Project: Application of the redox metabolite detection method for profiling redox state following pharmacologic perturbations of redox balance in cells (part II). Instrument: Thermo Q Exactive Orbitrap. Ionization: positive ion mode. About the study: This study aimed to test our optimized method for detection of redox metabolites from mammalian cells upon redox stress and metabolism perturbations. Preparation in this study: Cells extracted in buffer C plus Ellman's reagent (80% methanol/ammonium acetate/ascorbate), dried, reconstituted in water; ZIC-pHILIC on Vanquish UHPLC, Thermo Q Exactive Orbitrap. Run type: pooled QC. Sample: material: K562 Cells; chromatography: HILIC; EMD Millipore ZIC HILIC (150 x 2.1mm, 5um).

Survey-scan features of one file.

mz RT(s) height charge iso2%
79.021 178 1.4e8 1 5
268.960 178 2.2e5 - -
149.013 178 2.1e5 - -
208.934 178 1.7e5 - -
157.035 180 3.9e6 1 9
80.021 180 1.2e6 - -
79.024 180 1.0e6 1 -
79.018 180 3.4e5 - -
180.027 180 1.8e5 - -
123.055 182 5.4e6 1 -
234.077 182 6.9e5 - -
128.953 182 5.3e5 - -
146.980 182 5.0e5 - -
79.003 182 2.3e5 - -
74.096 185 9.1e6 - -
246.170 185 6.3e6 1 -
167.093 185 5.0e5 - -
178.123 185 4.0e5 - -
250.051 185 2.0e5 - -
355.063 191 1.9e6 1 4
97.076 191 4.6e5 - -
477.950 193 3.6e5 1 18
472.915 209 5.9e5 - -
185.092 209 2.1e5 - -
74.096 211 7.3e6 - -
353.116 211 1.1e6 1 -
127.087 213 1.8e5 - -
232.154 215 1.8e6 1 -
152.071 215 8.8e5 1 -
878.877 215 8.2e5 1 36
466.907 215 8.1e5 1 -
900.859 215 4.1e5 1 38
410.940 215 2.1e5 - -
445.946 215 1.8e5 - -
445.978 217 2.2e7 1 13
474.009 217 1.2e7 1 13
170.081 217 9.0e6 1 -
74.096 217 6.2e6 - -
450.933 217 2.7e6 1 11
662.021 217 2.5e5 1 21
